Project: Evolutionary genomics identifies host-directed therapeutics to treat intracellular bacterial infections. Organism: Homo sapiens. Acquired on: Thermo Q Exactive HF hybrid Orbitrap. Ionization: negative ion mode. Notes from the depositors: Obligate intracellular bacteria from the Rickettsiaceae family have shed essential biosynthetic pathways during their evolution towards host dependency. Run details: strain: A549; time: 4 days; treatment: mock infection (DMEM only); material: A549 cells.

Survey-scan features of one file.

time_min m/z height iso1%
2.86 633.4879 6.5e5 -
2.86 455.2395 5.0e5 -
2.86 309.2799 2.9e5 -
2.87 685.5423 1.7e6 54
2.87 339.2329 1.4e6 19
2.87 442.2812 6.2e5 -
2.87 463.2891 5.5e5 -
2.88 554.3832 1.2e6 -
2.88 532.3028 6.7e5 34
2.88 614.3060 2.9e5 -
2.89 546.3184 1.4e6 22
2.89 549.2931 3.4e5 -
2.89 522.2739 2.6e5 -
2.90 628.3217 5.2e5 -
2.91 293.2488 1.1e6 25
2.91 718.4192 2.5e5 -
2.91 337.2750 2.5e5 -
2.91 655.4225 2.2e5 -
2.91 427.3217 9.5e5 37
2.91 679.5526 2.0e5 -
2.94 470.3309 1.8e5 -
2.95 466.3305 1.4e6 29
2.95 484.3059 6.7e5 22
2.95 548.3356 2.0e5 44
2.95 441.2784 2.5e5 47
2.96 451.3067 2.1e5 -
2.96 418.2812 2.3e5 -
2.97 472.2401 1.9e5 -
2.97 375.2753 2.4e5 -
2.98 637.5424 1.2e6 60
3.00 413.2677 3.2e5 -
3.00 431.2393 8.2e5 -
3.00 395.2656 4.4e5 -
3.00 527.2582 4.0e5 -
3.00 236.1050 3.6e5 -
3.00 521.2418 3.3e5 -
3.00 423.2603 3.2e5 -
3.00 221.1542 3.0e5 -
3.00 562.2085 2.2e5 -
3.02 349.2360 1.4e6 28
3.02 377.2367 1.1e6 20
3.02 381.1736 2.6e5 -
3.02 295.2275 2.1e5 -
3.02 585.4874 1.0e6 45
3.02 466.3007 7.5e5 -
3.02 366.2261 5.0e5 -
3.02 344.1354 3.9e5 -
3.02 490.3306 3.7e5 -
3.02 685.5640 3.6e5 -
3.02 298.1296 3.4e5 -
3.02 393.2845 2.5e5 -
3.02 387.2754 2.4e5 -
3.02 277.2173 2.1e5 -
3.02 329.2486 2.1e5 -
3.03 445.2547 1.4e6 29
3.03 667.4902 1.0e6 36
3.03 327.2541 5.2e5 -
3.03 473.2825 3.2e5 -
3.03 481.3318 2.9e5 -
3.03 580.3866 2.9e5 -
3.03 242.1759 2.1e5 -
3.04 439.2379 6.1e5 -
3.04 727.6109 4.2e5 -
3.04 513.2424 3.9e5 -
3.04 292.1916 3.1e5 -
3.04 749.4934 3.0e5 -
3.04 633.3437 2.6e5 -
3.04 675.3904 2.2e5 -
3.05 508.3495 5.9e5 39
3.05 472.2403 2.1e5 -
3.05 560.3361 5.0e5 -
3.05 562.3522 3.9e5 -
3.06 250.1448 2.9e5 -
3.07 453.3225 6.4e5 -
3.08 523.2635 4.8e5 -
3.08 551.2857 4.8e5 -
3.09 650.3564 6.0e5 -
3.09 549.3374 5.7e5 -
3.09 239.0593 2.7e5 -
3.09 356.1715 2.1e5 -
3.10 492.1089 1.5e6 -
3.10 494.1057 1.4e6 -
3.10 797.5809 1.1e6 54
3.10 242.1758 6.1e5 -
3.10 425.2910 3.3e5 -
3.10 450.3152 3.1e5 -
3.10 527.3058 2.8e5 -
3.10 301.7913 6.8e5 -
3.10 496.1034 5.7e5 -
3.11 989.6706 1.2e6 67
3.11 629.3108 6.1e5 -
3.11 615.2957 5.2e5 -
3.11 652.2366 3.5e5 -
3.11 1035.6020 3.4e5 -
3.12 427.3064 1.0e6 -
3.12 550.2832 1.3e6 -
3.12 449.3486 3.9e5 -
3.12 363.2519 3.8e5 -
3.12 257.2394 1.8e5 -
3.13 301.7932 2.5e5 -
